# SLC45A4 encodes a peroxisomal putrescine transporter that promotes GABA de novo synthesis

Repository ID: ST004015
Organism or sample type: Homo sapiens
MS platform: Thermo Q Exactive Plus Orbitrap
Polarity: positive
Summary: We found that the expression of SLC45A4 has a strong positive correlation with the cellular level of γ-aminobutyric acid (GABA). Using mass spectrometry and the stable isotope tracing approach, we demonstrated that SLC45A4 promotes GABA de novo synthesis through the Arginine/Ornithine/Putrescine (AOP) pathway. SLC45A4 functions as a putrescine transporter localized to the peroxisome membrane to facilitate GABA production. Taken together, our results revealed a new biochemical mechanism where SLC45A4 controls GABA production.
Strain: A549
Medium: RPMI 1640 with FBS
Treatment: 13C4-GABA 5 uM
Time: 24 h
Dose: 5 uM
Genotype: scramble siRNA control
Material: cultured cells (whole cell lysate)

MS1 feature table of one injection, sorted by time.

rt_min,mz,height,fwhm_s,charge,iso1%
6.99,112.112,1.2e5,22,-,-
6.99,203.622,9.8e4,14,-,-
7.00,194.627,7.5e4,10,-,-
7.00,220.091,3.4e4,4,-,-
7.00,335.094,7.1e4,8,-,-
7.01,104.107,9.8e4,60,-,-
7.01,158.972,6.4e4,20,-,-
7.01,217.110,4.4e4,3,-,-
7.01,168.656,2.7e5,15,-,-
7.01,176.152,1.8e5,13,-,-
7.01,234.613,1.1e5,13,-,-
7.01,101.071,1.0e5,20,-,-
7.01,163.968,6.5e4,19,-,-
7.01,159.659,3.8e4,7,-,-
7.01,302.196,3.3e4,3,-,-
7.02,129.052,4.0e4,4,-,-
7.02,112.979,3.8e4,14,-,-
7.03,208.990,9.9e4,24,-,-
7.03,204.123,4.1e4,11,-,-
7.03,193.116,3.9e4,7,-,-
7.03,183.011,3.8e4,16,-,-
7.03,287.220,3.2e4,3,-,-
7.03,112.087,3.6e4,7,-,-
7.04,176.996,6.0e4,15,-,-
7.04,186.043,1.2e5,18,-,-
7.04,160.181,6.0e4,19,-,-
7.04,278.956,3.7e4,21,-,-
7.05,106.087,2.0e5,46,-,-
7.05,155.643,1.3e5,14,-,-
7.05,194.131,1.0e5,8,-,-
7.05,158.165,8.2e4,31,-,-
7.05,163.641,4.8e4,8,-,-
7.05,148.097,3.7e4,47,-,-
7.05,206.991,1.5e5,19,-,-
7.05,162.642,1.0e5,14,-,-
7.05,181.981,8.1e4,23,-,-
7.05,202.994,6.4e4,21,-,-
7.05,339.017,5.8e4,11,-,-
7.05,139.018,5.1e4,13,-,-
7.05,332.039,3.5e4,6,-,-
7.05,392.347,3.3e4,6,-,-
7.05,215.223,3.2e4,5,-,-
7.06,198.989,1.6e5,30,-,-
7.06,154.005,8.6e4,15,-,-
7.06,219.017,6.0e4,13,-,-
7.06,177.105,5.3e4,9,-,-
7.07,142.035,1.6e5,19,-,-
7.07,143.995,8.9e4,19,-,-
7.07,420.970,6.0e4,24,-,-
7.07,322.989,5.4e4,11,-,-
7.07,404.992,4.0e4,21,-,-
7.07,127.123,3.7e4,15,-,-
7.07,142.134,3.6e4,7,-,-
7.07,76.076,3.2e4,17,-,-
7.07,204.995,2.7e5,23,-,-
7.07,260.044,1.3e5,19,-,-
7.07,338.967,1.1e5,13,-,-
7.07,202.056,1.0e5,18,-,-
7.07,175.090,5.7e4,63,-,-
7.07,407.064,5.5e4,13,-,-
7.07,141.138,3.8e4,16,-,-
7.08,175.001,1.4e5,18,-,-
7.08,323.039,5.6e4,10,-,-
7.08,282.013,4.7e4,10,-,-
7.08,391.087,4.1e4,13,-,-
7.08,97.992,3.8e4,21,-,-
7.08,117.087,3.7e4,4,-,-
7.08,158.996,1.8e5,17,-,-
7.08,218.033,1.6e5,14,-,-
7.08,373.015,9.3e4,15,-,-
7.08,357.038,7.6e4,16,-,-
7.09,297.990,1.3e5,9,-,-
7.09,183.061,1.1e5,18,-,-
7.09,92.071,9.5e4,42,-,-
7.09,157.974,9.1e4,19,-,-
7.09,182.026,8.7e4,15,-,-
7.09,204.015,7.4e4,18,-,-
7.09,177.007,5.3e4,17,-,-
7.09,208.075,4.2e4,13,-,-
7.09,489.067,3.8e4,11,-,-
7.09,281.029,3.8e4,6,-,-
7.09,214.987,3.7e4,13,-,-
7.09,364.016,3.4e4,7,-,-
7.09,316.062,3.1e4,4,-,-
7.09,206.077,2.4e5,23,-,-
7.09,455.018,5.2e4,17,-,-
7.09,379.993,3.6e4,8,-,-
7.10,185.021,2.4e5,20,-,-
7.10,571.931,5.2e4,9,-,-
7.11,196.154,1.6e5,145,-,-
7.11,199.039,1.4e5,14,-,-
7.11,139.050,8.9e4,39,-,-
7.11,554.904,5.9e4,9,-,-
7.11,166.107,3.9e4,48,-,-
7.11,439.041,4.3e4,18,-,-
7.11,141.066,3.9e4,39,-,-
7.12,240.180,8.0e4,145,-,-
7.12,286.942,6.8e4,24,-,-
7.12,329.243,4.0e4,32,-,-
7.14,232.169,3.8e4,95,-,-
7.14,327.851,3.5e4,40,-,-
7.14,217.118,3.3e4,6,-,-
7.14,196.619,1.7e5,11,-,-
7.15,74.061,8.4e4,53,-,-
7.19,125.071,7.5e4,501,-,-
7.20,157.049,4.0e4,105,-,-
7.23,388.211,2.0e5,52,-,-
7.23,146.081,4.9e4,58,-,-
7.23,135.085,4.7e4,10,-,-
7.23,134.081,4.0e4,2,-,-
7.23,243.083,3.1e4,36,-,-
7.24,136.091,2.2e5,10,-,-
7.24,189.970,4.3e4,27,-,-
7.24,144.102,4.1e4,31,-,-
7.24,262.165,3.9e4,47,-,-
7.25,343.153,2.1e5,361,-,-
7.25,436.341,1.2e5,32,1,28
7.25,389.214,5.3e4,61,-,-
7.25,431.384,1.4e5,38,-,-
7.25,224.881,3.9e4,10,-,-
7.26,315.122,8.7e4,347,-,-
7.26,416.373,7.1e4,54,-,-
7.26,102.055,6.9e4,27,-,-
7.26,187.107,5.7e4,12,-,-
7.26,184.920,3.1e4,12,-,-
7.27,200.128,6.1e4,481,-,-
7.27,147.080,4.2e4,47,-,-
7.27,164.029,5.6e4,22,-,-
7.27,432.387,3.8e4,25,-,-
7.28,322.185,1.5e5,86,-,-
7.28,184.889,7.4e4,16,-,-
7.29,228.195,2.2e5,350,1,14
7.29,181.133,3.3e4,48,-,-
7.29,273.253,5.9e4,32,-,-
7.29,344.157,4.6e4,88,-,-
7.29,172.133,4.0e4,48,-,-
7.30,284.185,1.8e5,53,1,17
7.30,226.180,1.3e5,51,-,-
7.31,200.201,1.1e5,98,-,-
7.31,111.055,3.1e4,47,-,-
7.31,265.955,3.6e4,17,-,-
7.32,338.341,4.3e4,78,-,-
7.32,149.060,1.7e5,99,-,-
7.32,234.170,3.4e4,33,-,-
7.32,320.896,3.3e4,10,-,-
7.34,332.149,1.7e5,353,-,-
7.34,156.102,4.8e4,65,-,-
7.34,252.144,3.4e4,42,-,-
7.35,247.057,1.2e5,7,-,-
7.35,89.071,1.1e5,53,-,-
7.35,166.086,5.1e4,686,-,-
7.35,269.039,4.9e4,8,-,-
7.36,244.190,9.2e4,111,-,-
7.36,291.021,3.5e4,6,-,-
7.38,320.988,4.1e4,20,-,-
7.38,120.056,3.5e4,48,-,-
7.39,347.021,3.6e4,23,-,-
7.40,399.177,5.1e4,20,-,-
7.40,280.996,2.2e5,22,-,-
7.40,265.018,1.0e5,24,-,-
7.40,315.044,3.4e4,11,-,-
7.41,362.999,6.1e4,21,-,-
7.42,205.010,1.0e5,14,-,-
7.42,283.033,6.8e4,12,-,-
7.42,175.119,6.4e4,14,-,-
7.42,162.907,1.7e5,38,-,-
7.42,194.102,3.9e4,27,-,-
7.42,78.040,3.8e4,11,-,-
7.43,239.665,9.9e4,10,2,23
7.43,299.010,8.0e4,11,-,-
7.43,228.971,4.1e4,13,-,-
7.43,478.323,3.3e4,12,-,-
7.44,123.007,2.7e5,14,-,-
7.44,195.624,9.2e4,9,-,-
7.44,198.993,7.5e4,14,-,-
7.44,259.154,4.5e4,110,-,-
7.44,262.924,3.6e4,15,-,-
7.44,223.024,3.2e4,7,-,-
7.44,168.154,1.8e5,8,2,16
7.44,183.015,1.7e5,19,-,-
7.44,240.019,1.5e5,16,-,-
7.45,224.042,9.0e4,20,-,-
7.45,205.068,4.0e4,13,-,-
7.46,76.040,9.6e4,15,-,-
7.46,123.085,4.2e4,27,-,-
7.47,196.619,9.1e4,9,-,-
7.48,219.174,7.4e4,45,-,-
7.48,142.948,4.0e4,32,-,-
7.48,80.948,3.3e4,37,-,-
7.48,105.034,6.0e4,118,-,-
7.49,450.269,4.7e4,9,-,-
7.50,397.165,7.4e4,18,-,-
7.50,310.022,4.2e4,9,-,-
7.50,283.970,3.1e4,20,-,-
7.51,235.054,3.2e4,14,-,-
7.51,213.072,3.1e4,11,-,-
7.53,251.031,1.0e5,11,-,-
7.53,210.005,6.4e4,11,-,-
7.53,216.022,5.4e4,10,-,-
7.53,72.045,4.0e4,10,-,-
